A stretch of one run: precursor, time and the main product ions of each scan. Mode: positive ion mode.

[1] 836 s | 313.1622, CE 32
strong (>30%): 299.0620 313.1613 91.0544
medium (5-30%): 281.0500 149.0240 283.0286 296.9523 253.1119 277.0953 84.9596 265.0189
weak (<5%): 220.8822 201.0387 278.9432

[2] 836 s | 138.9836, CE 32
strong (>30%): 82.5336 92.7390 61.4864

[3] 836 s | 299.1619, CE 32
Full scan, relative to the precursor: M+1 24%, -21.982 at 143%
strong (>30%): 285.0337 253.1151 283.0509 270.8184 253.8504 255.8635 285.8640 271.8559 284.8699 254.8622 84.9601 281.0527 265.0271
medium (5-30%): 53.8966

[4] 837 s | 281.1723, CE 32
strong (>30%): 281.1758
medium (5-30%): 165.0913 219.1763 208.8836 69.0702 95.0858 180.8880 81.0714 226.8868 238.8960 99.0452 84.9600 190.8707 265.0142

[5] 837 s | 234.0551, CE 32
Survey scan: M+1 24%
strong (>30%): 145.0494 202.0491 174.0521 220.0325 72.9370 90.9473
medium (5-30%): 84.9600 173.0495 55.9348 71.9296 102.9482 156.0427 132.9589 206.9263

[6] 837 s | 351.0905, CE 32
strong (>30%): 351.0905 322.9593 218.8679 220.8843 304.9404 202.8735
medium (5-30%): 337.1322 274.9796 84.9600 333.1706 272.9864 201.8661 139.0170 84.9376

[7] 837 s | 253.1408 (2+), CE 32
strong (>30%): 197.1177 84.9599 98.9843 141.0554
medium (5-30%): 175.0065 238.9465 163.0051 179.1063 141.0921 221.0122 206.9264 99.0800 197.0804 197.1542

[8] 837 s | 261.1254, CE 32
strong (>30%): 261.1281
weak (<5%): 135.0136 153.0245 84.9599 169.9255 201.0437 233.1067 220.8796 214.9630 247.0521 186.9290 133.0163 205.0851 232.8793

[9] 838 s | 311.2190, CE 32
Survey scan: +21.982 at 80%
strong (>30%): 311.2196
weak (<5%): 293.2105 225.0428 84.9595 80.9484 296.9155 208.8851 96.9374 302.8120 218.8690 236.8779 95.0859 117.1185 55.9342

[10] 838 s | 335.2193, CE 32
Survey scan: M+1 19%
strong (>30%): 335.2185
medium (5-30%): 335.1278
weak (<5%): 335.4044

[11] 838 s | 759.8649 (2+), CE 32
strong (>30%): 598.8911 439.9151 599.8904
medium (5-30%): 757.8680 596.8984 405.8773 453.9264 435.9200 584.9042 920.8385 597.9065 612.8864 291.8060 440.9193

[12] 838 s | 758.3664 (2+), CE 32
strong (>30%): 598.8912 596.8946 439.9154 599.8894
medium (5-30%): 612.8965 917.8569 453.9308 405.8743 755.8683 435.9229 584.9012 918.8424 916.8480 437.9207

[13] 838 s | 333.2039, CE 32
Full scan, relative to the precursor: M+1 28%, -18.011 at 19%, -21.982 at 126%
strong (>30%): 333.2087
medium (5-30%): 277.1065 218.8699 84.9598 91.0539 220.8838 248.1018
weak (<5%): 307.1584 176.9877 80.9484 301.1596 313.8306

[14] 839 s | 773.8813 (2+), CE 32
strong (>30%): 598.8901 439.9169
medium (5-30%): 916.8459 757.8742 599.8890 584.8994 596.9056 917.8375 612.8992 594.8994 453.9260 771.8715 743.8768 753.8502

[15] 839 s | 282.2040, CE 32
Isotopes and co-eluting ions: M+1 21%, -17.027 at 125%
strong (>30%): 250.1788
medium (5-30%): 84.9597 253.8801 114.9462 250.1254 80.9485 254.9822 195.1037

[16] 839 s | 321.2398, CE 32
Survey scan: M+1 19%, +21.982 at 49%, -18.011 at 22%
strong (>30%): 321.2376
medium (5-30%): 247.1214 229.1126 276.1010 306.9420 294.1135 222.8824 55.9348 72.9375 261.1359 84.9599 80.9482 211.1024 303.2404

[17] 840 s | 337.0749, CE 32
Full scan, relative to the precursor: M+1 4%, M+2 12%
strong (>30%): 337.0760
medium (5-30%): 218.8674 220.8843 202.8737
weak (<5%): 290.9617 308.9710 322.9249 258.8640 305.1205 308.8963 208.8823 201.8653 242.9052 234.9023

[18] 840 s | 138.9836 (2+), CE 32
strong (>30%): 72.9329 70.3296 63.8520

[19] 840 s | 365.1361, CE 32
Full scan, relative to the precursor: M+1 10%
strong (>30%): 365.1327
medium (5-30%): 336.9332 218.8662 318.9191 202.8708 220.8817
weak (<5%): 195.0501 80.9473 155.0874 351.1470 236.8815 229.1084 181.0379 337.9258

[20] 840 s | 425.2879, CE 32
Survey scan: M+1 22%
strong (>30%): 425.2913 215.0894
medium (5-30%): 80.9484
weak (<5%): 217.1063 215.1334 190.0309 305.7854

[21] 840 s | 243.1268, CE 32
strong (>30%): 229.1117
medium (5-30%): 211.1010 243.1303 56.9652
weak (<5%): 196.9722 71.9522 229.0108 220.8827 84.9592

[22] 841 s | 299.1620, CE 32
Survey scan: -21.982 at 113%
strong (>30%): 299.1603
medium (5-30%): 235.0656 285.0286 271.0850 255.8617 283.0447 270.8138 95.0846
weak (<5%): 267.0923 285.8581 281.0522 81.0706 253.8452 71.0857

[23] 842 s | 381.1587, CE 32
strong (>30%): 171.0629
medium (5-30%): 335.1185 145.0990 205.1167 173.0757 109.0999 353.1192 213.1604 81.0690 222.9889 171.1140 160.9903 255.2085 107.0851

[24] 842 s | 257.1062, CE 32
strong (>30%): 242.9339 229.1132 247.1220 84.9600 80.9478
medium (5-30%): 197.9569 210.9402 243.0691 200.9233 196.9584 197.0108 180.9600 166.9442 82.9450

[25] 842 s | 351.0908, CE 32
strong (>30%): 351.0895 322.9574 241.0748 304.9419 218.8691 220.8846 333.1735 202.8734 213.0804
medium (5-30%): 223.0641 231.0899 267.0922 274.9776 185.0482

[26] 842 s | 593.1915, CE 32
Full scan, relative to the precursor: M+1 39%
strong (>30%): 416.3145 381.3174 361.1674 407.1773 487.1600 459.1712 343.1582 389.1576 80.9480 357.1368 431.1716 547.4862

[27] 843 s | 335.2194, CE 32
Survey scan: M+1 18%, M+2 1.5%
strong (>30%): 335.2191
weak (<5%): 335.1368

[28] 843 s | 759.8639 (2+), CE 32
strong (>30%): 598.8907 439.9144
medium (5-30%): 599.8923 757.8672 596.8983 453.9263 405.8733 597.9064 612.8952 435.9247 584.9103 920.8292 600.8867 440.9153

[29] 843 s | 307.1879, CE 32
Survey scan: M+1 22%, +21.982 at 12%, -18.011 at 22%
strong (>30%): 307.1870
medium (5-30%): 247.1219 220.8776 229.1103
weak (<5%): 278.8525 222.8832 80.9476 84.9596 202.8726 260.8971 221.8784

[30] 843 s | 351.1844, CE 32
strong (>30%): 351.1882 322.9572 218.8686 220.8835 304.9405 202.8726
medium (5-30%): 241.0760 274.9789 203.8779 333.1856 258.8625 213.0795 219.8720 84.9593

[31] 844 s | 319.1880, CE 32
strong (>30%): 220.8840 218.8689 202.8741
medium (5-30%): 304.9398 219.8735 201.8646 203.8770 84.9374 234.9013 221.8822 67.9355 305.9436 84.9591 51.9405

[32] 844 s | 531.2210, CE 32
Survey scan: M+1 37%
strong (>30%): 531.2133 355.1898
medium (5-30%): 309.1815 217.0353 485.2093 80.9481 522.2479

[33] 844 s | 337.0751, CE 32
strong (>30%): 337.0769
medium (5-30%): 218.8687 220.8842 202.8736 308.9821
weak (<5%): 290.9635 308.9053 258.8640 209.1167 208.8838 322.9187 242.9084 201.8665 139.0729

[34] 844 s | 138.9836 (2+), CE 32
strong (>30%): 84.2589 102.3261 54.4035

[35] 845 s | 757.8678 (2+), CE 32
strong (>30%): 598.8893 757.8677 439.9115 596.8950 916.8469
medium (5-30%): 599.8928 612.9034 594.9011 435.9202 405.8752 917.8344 584.9003 771.8596 453.9278

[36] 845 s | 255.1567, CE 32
strong (>30%): 84.9598 222.9945 213.0104 241.0048 208.9792 226.9834
medium (5-30%): 194.9996 164.9883 196.9569 168.9240 190.9707 80.9482 139.0733 146.9791

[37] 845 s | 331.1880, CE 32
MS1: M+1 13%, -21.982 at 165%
strong (>30%): 98.9846
medium (5-30%): 277.2207 296.9531 95.0856 229.0864 174.9938 176.9890 202.8734 84.9596 84.1083

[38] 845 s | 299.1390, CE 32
strong (>30%): 285.0291 255.8633 285.8592 254.8537 271.1436 270.8145 253.8499 84.9600 283.0433 271.8558
medium (5-30%): 284.8656 84.0916

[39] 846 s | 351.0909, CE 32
strong (>30%): 351.0923 322.9557 218.8684 202.8732 220.8834
medium (5-30%): 304.9440 337.1356 336.9390 274.9795 319.2256 203.8825 230.8692 201.8667 258.8634

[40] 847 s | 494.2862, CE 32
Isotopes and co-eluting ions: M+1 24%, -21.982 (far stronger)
strong (>30%): 494.2856
weak (<5%): 54.9169 476.2814 54.9236 80.9478 120.0044

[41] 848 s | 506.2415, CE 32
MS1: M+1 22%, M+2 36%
strong (>30%): 506.2411 488.2332
medium (5-30%): 330.2490 470.2202 283.0995 329.2446 242.0328 486.2130 424.2161 442.2221 395.1850 315.0886
weak (<5%): 413.1917 281.0840

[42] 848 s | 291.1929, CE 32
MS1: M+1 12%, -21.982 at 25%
strong (>30%): 291.1965
medium (5-30%): 218.8682 249.1853 220.8838
weak (<5%): 202.8720 176.0804 208.8841 263.0907 219.8719 259.1122 263.8304 262.8265 276.9413 72.9366

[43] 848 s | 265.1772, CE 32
strong (>30%): 223.1330
medium (5-30%): 167.0703
weak (<5%): 135.0442 153.0550

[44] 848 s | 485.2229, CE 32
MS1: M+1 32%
strong (>30%): 439.2287 80.9482 177.7313

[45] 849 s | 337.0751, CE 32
strong (>30%): 195.0992 218.8672 209.1149
medium (5-30%): 202.8735 220.8843 290.9633 190.8732 322.9170 308.9735 308.8960 258.8619

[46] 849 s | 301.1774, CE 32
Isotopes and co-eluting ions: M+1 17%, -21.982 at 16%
strong (>30%): 271.1671 175.0445
medium (5-30%): 173.0492 193.0554 155.0386 84.9596 273.1372 269.0299 272.8553 287.8665 255.1244 287.0399 253.8665 254.8420

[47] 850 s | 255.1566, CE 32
strong (>30%): 84.9598 213.0107 222.9946 208.9791 241.0057 195.0005
medium (5-30%): 226.9824 164.9897 196.9568 240.9404 190.9665 139.0742 182.9980 80.9477

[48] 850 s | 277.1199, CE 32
strong (>30%): 235.1691
medium (5-30%): 208.8840 84.9600 72.9374 179.1073 57.0697 190.8707 230.9165 206.8656 248.9234 207.8752 81.0692 248.8491 191.8775

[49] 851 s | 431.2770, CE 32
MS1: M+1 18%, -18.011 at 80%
strong (>30%): 431.2771

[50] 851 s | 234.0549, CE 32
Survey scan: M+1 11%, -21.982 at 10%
strong (>30%): 145.0495 202.0480 174.0511 90.9476 84.9595
medium (5-30%): 55.9346 220.0285 156.0403 173.0486 71.9292 72.9373 142.9793 158.9738 206.9310

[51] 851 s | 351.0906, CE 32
strong (>30%): 351.0906 322.9582 218.8684 220.8841
medium (5-30%): 304.9424 202.8725 263.0581 84.9597 274.9789 258.8625 340.9607 272.9839
weak (<5%): 184.8636 253.1113

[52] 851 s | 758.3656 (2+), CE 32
strong (>30%): 598.8897 596.8970 439.9162 599.8945
medium (5-30%): 917.8557 405.8741 584.9103 435.9226 612.8860 755.8687 597.8926 437.9184 918.8241 440.9142

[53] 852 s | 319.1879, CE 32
strong (>30%): 220.8836 218.8675 202.8733
medium (5-30%): 304.9405 219.8744 201.8661 203.8787 67.9351 234.8997 84.9382 221.8865 230.8686 51.9405 216.8936

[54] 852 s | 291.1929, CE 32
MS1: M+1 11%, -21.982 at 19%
strong (>30%): 291.1963
medium (5-30%): 218.8668 249.1861
weak (<5%): 273.1168 220.8877 219.8748 208.8862 259.1209 263.8299 72.9372 202.8749 276.9475 67.9358 263.1007

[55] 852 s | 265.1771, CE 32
strong (>30%): 220.9965 227.9530 202.9861 84.9596 236.9567 146.9749 232.9970 223.1327 220.9487 234.9595 96.9377 251.0068 209.1181 208.8851

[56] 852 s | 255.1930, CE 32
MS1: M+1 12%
strong (>30%): 255.1932
medium (5-30%): 84.9597 222.9944
weak (<5%): 240.9952 213.0098 195.0001 208.9786 196.9567 226.9850 164.9901 190.9693 80.9474 196.9187 139.0739

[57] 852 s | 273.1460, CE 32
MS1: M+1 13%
strong (>30%): 185.0574
medium (5-30%): 220.8833 218.8681 219.8757 202.8738 212.9734 203.0693 201.8663 67.9351 51.9406 81.0316 203.8826
weak (<5%): 84.9600 258.9063

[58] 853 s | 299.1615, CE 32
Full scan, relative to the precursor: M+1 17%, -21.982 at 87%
strong (>30%): 285.0285 255.8623 253.1136 270.8203 283.0416 271.8621 253.8445 285.8637 281.0511 220.8145 95.0862
medium (5-30%): 56.9655

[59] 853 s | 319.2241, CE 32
strong (>30%): 220.8839 218.8676 202.8733
medium (5-30%): 304.9397 219.8748 203.8797 201.8657 67.9351 234.9013 84.9380 221.8863 287.1609 102.9486 51.9403

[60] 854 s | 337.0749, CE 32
strong (>30%): 337.0782
medium (5-30%): 181.0840 218.8685 202.8738 220.8827 290.9657 308.9702
weak (<5%): 208.8831 308.8974 322.9091 201.8655 234.9006 304.9433 258.8642

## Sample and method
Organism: Homo sapiens
Acquired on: Thermo Q Exactive HF-X Orbitrap
Preparation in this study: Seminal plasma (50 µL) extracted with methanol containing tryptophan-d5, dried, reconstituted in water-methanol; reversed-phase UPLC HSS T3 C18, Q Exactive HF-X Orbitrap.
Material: NIST SRM 1950 blood plasma
Run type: standard
Sample: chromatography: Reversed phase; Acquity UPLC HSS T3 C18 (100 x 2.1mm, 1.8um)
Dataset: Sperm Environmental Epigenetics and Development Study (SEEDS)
